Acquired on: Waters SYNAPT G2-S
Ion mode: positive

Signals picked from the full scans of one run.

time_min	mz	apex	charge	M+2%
6.54	194.117	1.4e3	-	-
6.54	164.070	1.1e3	-	-
6.54	335.097	6.4e2	-	-
6.54	128.070	4.7e2	-	-
6.55	118.061	1.8e3	-	-
6.55	279.133	1.4e3	-	-
6.55	126.055	1.2e3	-	-
6.55	319.125	1.1e3	1	-
6.55	432.084	8.1e2	-	-
6.55	211.144	7.9e2	-	-
6.55	448.059	7.6e2	-	-
6.55	231.159	5.3e2	-	-
6.55	159.076	4.5e2	-	-
6.55	612.173	4.3e2	-	-
6.55	259.076	4.0e2	-	-
6.55	297.718	3.9e2	-	-
6.57	335.073	1.2e3	-	-
6.57	410.103	1.1e3	-	-
6.57	834.242	8.9e2	-	-
6.57	144.113	4.8e2	-	-
6.57	211.113	4.3e2	-	-
6.59	291.104	6.0e2	-	-
6.59	167.070	5.9e2	-	-
6.60	307.077	6.6e2	-	-
6.62	344.205	1.7e3	1	-
6.62	345.092	6.0e2	-	-
6.62	228.069	5.0e2	-	-
6.64	592.294	1.7e3	1	-
6.64	295.165	1.2e3	-	-
6.64	111.055	7.9e2	-	-
6.64	257.080	6.7e2	-	-
6.64	245.113	5.6e2	-	-
6.64	237.123	3.8e2	-	-
6.66	242.157	7.4e2	-	-
6.66	342.189	5.3e2	-	-
6.66	707.215	5.0e2	-	-
6.66	383.084	4.9e2	-	-
6.66	612.189	4.5e2	-	-
6.66	333.115	4.3e2	-	-
6.67	156.102	1.8e3	-	-
6.67	259.091	1.6e3	-	-
6.67	346.221	1.2e3	1	-
6.67	230.112	6.0e2	-	-
6.67	315.164	5.4e2	-	-
6.67	192.122	4.4e2	-	-
6.67	168.066	3.9e2	-	-
6.69	316.210	1.2e3	-	-
6.69	141.066	1.1e3	-	-
6.69	286.176	9.9e2	-	-
6.69	273.107	9.7e2	1	-
6.69	761.216	8.0e2	1	-
6.69	149.025	5.4e2	-	-
6.69	180.086	4.6e2	-	-
6.69	271.080	3.7e2	-	-
6.71	367.147	1.2e3	1	-
6.71	273.180	1.2e3	-	-
6.71	325.111	1.2e3	-	-
6.71	116.070	9.3e2	-	-
6.71	213.123	9.0e2	-	-
6.71	289.091	8.9e2	-	-
6.71	173.091	8.8e2	-	-
6.71	425.112	8.1e2	1	-
6.71	360.149	7.6e2	-	-
6.71	687.198	6.6e2	-	-
6.71	326.181	6.3e2	-	-
6.71	109.028	3.8e2	-	-
6.72	130.097	1.5e3	-	-
6.72	216.122	1.1e3	-	-
6.72	270.064	1.1e3	-	-
6.72	526.172	5.5e2	-	-
6.72	143.034	5.3e2	-	-
6.72	252.053	4.9e2	-	-
6.72	835.231	4.7e2	-	-
6.72	112.076	3.8e2	-	-
6.72	134.081	3.8e2	-	-
6.75	257.160	1.9e3	-	-
6.75	169.061	1.6e3	-	-
6.75	142.086	1.3e3	-	-
6.75	152.035	1.1e3	-	-
6.75	298.092	9.1e2	-	-
6.75	281.112	8.7e2	-	-
6.75	212.092	5.8e2	-	-
6.75	113.071	4.9e2	-	-
6.75	171.065	4.6e2	-	-
6.75	143.081	4.4e2	-	-
6.75	235.107	4.4e2	-	-
6.77	247.165	1.5e3	-	-
6.77	258.097	1.3e3	-	-
6.77	323.160	1.2e3	1	-
6.77	475.121	7.5e2	1	-
6.77	835.237	6.4e2	1	-
6.77	611.184	5.0e2	-	-
6.77	305.119	4.2e2	-	-
6.77	302.085	4.0e2	-	-
6.79	289.175	1.6e3	1	-
6.79	317.080	8.9e2	-	-
6.79	338.171	6.3e2	-	-
6.79	132.102	3.9e2	-	-
6.79	384.070	3.8e2	-	-
6.80	176.091	6.2e2	-	-
6.80	350.170	3.9e2	-	-
6.82	275.069	1.2e3	-	-
6.82	261.045	1.1e3	-	-
6.82	535.087	1.1e3	1	-
6.82	244.129	8.0e2	-	-
6.82	475.125	7.7e2	1	-
6.82	282.147	7.6e2	-	-
6.82	254.102	7.1e2	-	-
6.82	219.048	6.7e2	-	-
6.82	379.069	6.4e2	-	-
6.82	185.128	3.9e2	-	-
6.84	497.132	1.3e3	1	-
6.84	519.113	1.1e3	1	-
6.84	422.102	1.1e3	1	-
6.84	491.097	9.8e2	-	-
6.84	231.145	9.0e2	-	-
6.84	189.033	8.2e2	-	-
6.84	341.168	5.7e2	-	-
6.84	170.081	5.0e2	-	-
6.84	156.065	4.7e2	-	-
6.84	147.076	4.5e2	-	-
6.84	293.150	3.9e2	-	-
6.84	312.163	3.8e2	-	-
6.86	350.101	1.9e3	-	-
6.86	448.060	1.8e3	-	-
6.86	154.050	1.7e3	-	-
6.86	335.073	1.5e3	-	-
6.86	410.104	1.4e3	-	-
6.86	432.085	1.2e3	-	-
6.86	453.142	1.2e3	1	-
6.86	305.161	8.6e2	-	-
6.86	191.048	5.4e2	-	-
6.86	138.055	4.8e2	-	-
6.86	351.098	4.1e2	-	-
6.87	362.216	1.5e3	1	-
6.87	182.092	6.0e2	-	-
6.87	203.114	4.0e2	-	-
6.89	157.097	1.4e3	-	-
6.89	224.128	1.4e3	-	-
6.89	196.096	1.2e3	-	-
6.89	341.170	1.2e3	-	-
6.89	307.078	9.2e2	-	-
6.89	342.191	7.8e2	-	-
6.89	115.086	6.8e2	-	-
6.89	332.206	5.6e2	-	-
6.89	236.149	5.5e2	-	-
6.89	610.318	5.1e2	-	-
6.89	100.075	4.9e2	-	-
6.91	166.086	1.1e3	-	-
6.91	326.171	9.9e2	-	-
6.91	175.119	8.5e2	-	-
6.91	291.104	8.3e2	-	-
6.91	158.093	7.2e2	-	-
6.91	687.196	5.5e2	-	-
6.91	112.087	5.3e2	-	-
6.91	276.153	5.1e2	-	-
6.91	388.391	4.1e2	-	-
6.92	295.165	1.1e3	-	-
6.92	247.128	7.7e2	-	-
6.92	291.144	6.6e2	-	-
6.92	201.123	6.2e2	-	-
6.92	144.102	5.0e2	-	-
6.92	199.118	4.7e2	-	-
6.92	362.054	4.0e2	-	-
6.92	213.135	3.7e2	-	-
6.94	326.182	8.3e2	-	-
6.94	253.154	3.9e2	-	-
6.96	345.092	1.0e3	-	-
6.96	149.026	9.5e2	-	-
6.96	182.081	8.5e2	-	-
6.96	152.034	7.3e2	-	-
6.96	319.095	6.7e2	-	-
6.96	210.075	6.1e2	-	-
6.96	459.476	5.8e2	-	-
6.96	347.095	5.3e2	-	-
6.96	132.011	4.9e2	-	-
6.96	333.115	4.6e2	-	-
6.96	260.169	3.9e2	-	-
6.98	171.065	5.7e2	-	-
6.98	547.105	4.7e2	-	-
6.98	236.059	4.0e2	-	-
6.98	395.094	3.7e2	-	-
6.99	486.502	1.2e3	-	-
6.99	279.133	1.0e3	-	-
6.99	302.085	8.0e2	-	-
6.99	166.053	5.4e2	-	-
7.02	124.024	1.5e3	-	-
7.02	453.142	1.1e3	-	-
7.02	275.069	1.0e3	-	-
7.02	491.098	7.2e2	-	-
7.02	191.103	4.2e2	-	-
7.02	325.175	3.9e2	-	-
7.04	126.055	1.6e3	-	-
7.04	302.182	6.5e2	-	-
7.04	117.055	6.2e2	-	-
7.04	198.113	5.9e2	-	-
7.06	338.170	7.2e2	-	-
7.06	289.139	4.9e2	-	-
7.06	610.314	4.6e2	-	-
7.06	242.085	4.5e2	-	-
7.06	350.171	3.7e2	-	-
7.07	379.122	1.0e3	-	-
7.07	140.107	4.6e2	-	-
7.07	345.177	4.2e2	-	-
7.09	233.149	1.2e3	1	-
7.09	251.139	7.3e2	-	-
7.09	348.069	5.3e2	-	-
7.09	162.056	4.0e2	-	-
7.11	274.092	1.9e3	1	-
7.11	350.101	1.4e3	-	-
7.11	379.120	9.9e2	-	-
7.11	610.186	8.9e2	-	-
7.11	330.191	7.4e2	1	-
7.11	167.034	6.2e2	-	-
7.11	331.161	5.6e2	-	-
7.11	128.070	5.4e2	-	-
7.11	426.197	4.4e2	-	-
7.12	362.217	1.7e3	1	-
7.12	332.095	9.5e2	-	-
7.12	187.108	8.5e2	-	-
7.12	292.102	7.7e2	-	-
7.12	762.219	4.4e2	-	-
7.14	407.183	1.7e3	1	-
7.16	252.144	1.9e3	-	-
7.16	341.189	6.6e2	-	-
7.16	126.103	5.5e2	-	-
7.18	126.102	6.1e2	-	-
7.18	393.168	5.9e2	-	-
7.19	109.076	7.3e2	-	-
7.19	626.312	7.2e2	-	-
7.19	239.138	5.5e2	-	-
7.19	134.097	4.8e2	-	-
7.19	175.083	4.4e2	-	-
7.21	247.128	6.8e2	-	-
7.21	279.096	6.2e2	-	-
7.21	267.587	5.6e2	-	-
7.21	221.129	3.7e2	-	-
7.23	305.089	1.7e3	1	-
7.24	267.629	7.0e2	-	-
7.24	279.133	6.1e2	-	-
7.24	267.681	5.6e2	-	-
7.24	346.124	4.2e2	-	-
7.26	761.213	7.5e2	-	-
7.26	267.692	6.6e2	-	-
7.26	302.086	5.5e2	-	-
7.26	267.655	4.4e2	-	-
7.26	377.144	3.8e2	-	-
7.26	167.070	3.7e2	-	-
7.29	296.066	9.6e2	-	-
7.29	360.149	9.2e2	-	-
7.29	280.091	9.2e2	-	-
7.29	267.700	6.0e2	-	-
7.29	524.234	5.6e2	-	-
7.29	267.665	5.5e2	-	-
7.29	611.187	5.2e2	-	-
7.29	267.539	5.0e2	-	-
7.29	175.144	4.8e2	-	-
7.29	219.047	4.5e2	-	-
7.29	221.018	4.2e2	-	-
7.31	184.073	9.4e2	-	-
7.31	173.100	7.2e2	-	-
7.31	267.639	6.4e2	-	-
7.31	342.138	5.8e2	-	-
7.31	324.129	5.4e2	-	-
7.31	426.195	5.2e2	-	-
7.31	212.237	3.9e2	-	-
7.32	118.086	1.1e3	-	-
7.32	127.039	9.2e2	-	-
7.32	289.091	5.8e2	-	-
7.32	251.138	5.0e2	-	-
7.32	314.157	5.0e2	-	-
7.32	267.512	4.2e2	-	-
7.32	269.112	4.2e2	-	-
7.34	213.123	1.0e3	-	-
7.34	356.169	9.2e2	-	-
7.34	345.176	8.7e2	-	-
7.34	190.017	6.8e2	-	-
7.34	208.027	5.9e2	-	-
7.34	303.163	4.7e2	-	-
7.34	240.134	3.8e2	-	-
7.34	347.047	3.7e2	-	-
7.36	296.160	1.8e3	-	-
7.36	330.191	1.7e3	-	-
7.36	226.107	1.5e3	-	-
7.36	331.161	1.4e3	1	-
7.36	276.120	1.0e3	-	-
7.36	121.028	7.6e2	-	-
7.36	197.045	6.7e2	-	-
7.36	167.034	5.9e2	-	-
7.36	268.117	5.8e2	-	-
7.36	198.113	5.3e2	-	-
7.36	110.071	5.2e2	-	-
7.36	253.118	4.7e2	-	-
7.36	190.016	4.6e2	-	-
7.36	250.127	4.1e2	-	-
7.36	215.139	4.0e2	-	-
7.38	357.166	1.9e3	1	-
7.38	124.087	1.8e3	-	-
7.38	132.066	1.3e3	-	-
7.38	171.113	1.3e3	-	-
7.38	275.160	1.2e3	-	-
7.38	147.113	1.2e3	-	-
7.38	459.197	1.2e3	1	-
7.38	292.101	1.1e3	-	-
7.38	357.213	9.8e2	1	-
7.38	196.060	7.5e2	-	-
7.38	153.102	6.3e2	-	-
7.38	283.130	6.1e2	-	-
7.38	212.092	5.6e2	-	-
7.38	248.113	5.3e2	-	-
7.38	184.097	5.2e2	-	-
7.38	256.081	5.1e2	-	-
7.38	236.149	4.9e2	-	-
7.38	738.377	4.8e2	-	-
7.38	304.147	4.7e2	-	-
7.38	285.145	4.4e2	-	-
7.38	341.170	4.3e2	-	-
7.38	451.121	3.9e2	-	-
7.38	267.450	3.7e2	-	-
7.39	511.113	6.8e2	-	-
7.39	259.099	6.8e2	-	-
7.39	835.242	6.7e2	-	-
7.39	304.152	6.3e2	-	-
7.39	276.191	5.8e2	-	-
7.39	210.112	5.7e2	-	-
7.39	232.117	5.1e2	-	-
7.39	348.068	4.6e2	-	-
7.39	336.163	4.4e2	-	-
7.39	295.129	4.4e2	-	-
7.39	197.081	4.3e2	-	-
7.39	314.123	4.2e2	-	-
7.39	179.034	4.1e2	-	-
7.39	223.108	3.9e2	-	-
7.39	137.060	3.9e2	-	-
7.41	393.169	1.8e3	1	-
7.41	362.368	8.6e2	-	-
7.41	332.096	5.4e2	-	-
7.41	239.140	5.4e2	-	-
7.41	162.076	4.1e2	-	-
7.41	267.436	3.8e2	-	-
7.41	287.159	3.7e2	-	-
7.43	626.311	7.5e2	1	-
7.43	267.748	6.4e2	-	-
7.43	128.107	6.0e2	-	-
7.43	134.097	4.8e2	-	-
7.43	229.156	4.1e2	-	-
7.43	285.333	3.7e2	-	-
7.44	267.705	9.0e2	-	-
7.44	267.617	8.7e2	-	-
7.44	367.109	7.8e2	-	-
7.44	267.244	6.4e2	3	-
7.44	110.096	4.7e2	-	-
7.44	267.303	4.6e2	-	-
7.46	267.651	1.1e3	-	-
7.46	229.131	7.8e2	-	-
7.46	585.285	5.3e2	-	-
7.46	267.523	5.0e2	-	-
7.46	267.554	4.7e2	-	-
7.48	154.086	1.5e3	-	-
7.48	180.102	7.5e2	-	-
7.48	267.589	7.1e2	-	-
7.48	267.564	7.0e2	-	-
7.48	313.052	6.6e2	-	-
7.48	164.107	6.0e2	-	-
7.48	267.425	5.3e2	-	-
7.48	267.738	4.7e2	-	-
7.48	267.573	4.3e2	-	-
7.48	812.446	4.2e2	-	-
7.50	179.118	1.1e3	-	-
7.50	708.221	7.8e2	1	-
7.50	267.643	6.4e2	-	-
7.50	267.513	5.6e2	-	-
7.50	723.192	5.2e2	-	-
7.50	226.127	4.4e2	-	-
7.51	685.239	6.3e2	-	-
7.51	723.199	5.5e2	-	-
7.51	302.160	4.7e2	-	-
7.51	262.105	4.4e2	-	-
7.51	204.087	4.2e2	-	-
7.53	305.178	1.1e3	-	-
7.53	343.124	1.0e3	-	-
7.53	160.076	1.0e3	-	-
7.53	177.102	6.0e2	-	-
7.53	561.148	4.9e2	-	-
7.56	422.144	1.8e3	1	-
7.56	327.155	1.5e3	-	-
7.56	336.108	1.0e3	-	-
7.56	128.071	5.6e2	-	-
7.56	174.077	4.9e2	-	-
7.56	223.107	4.5e2	-	-
7.56	126.022	4.5e2	-	-
7.56	340.159	4.3e2	-	-
7.58	189.123	1.4e3	-	-
7.58	190.107	1.2e3	-	-
7.58	296.160	1.1e3	-	-
7.58	301.139	9.5e2	-	-
7.58	213.124	8.8e2	-	-
7.58	255.134	8.5e2	-	-
7.58	276.119	6.2e2	-	-
7.58	261.108	6.2e2	-	-
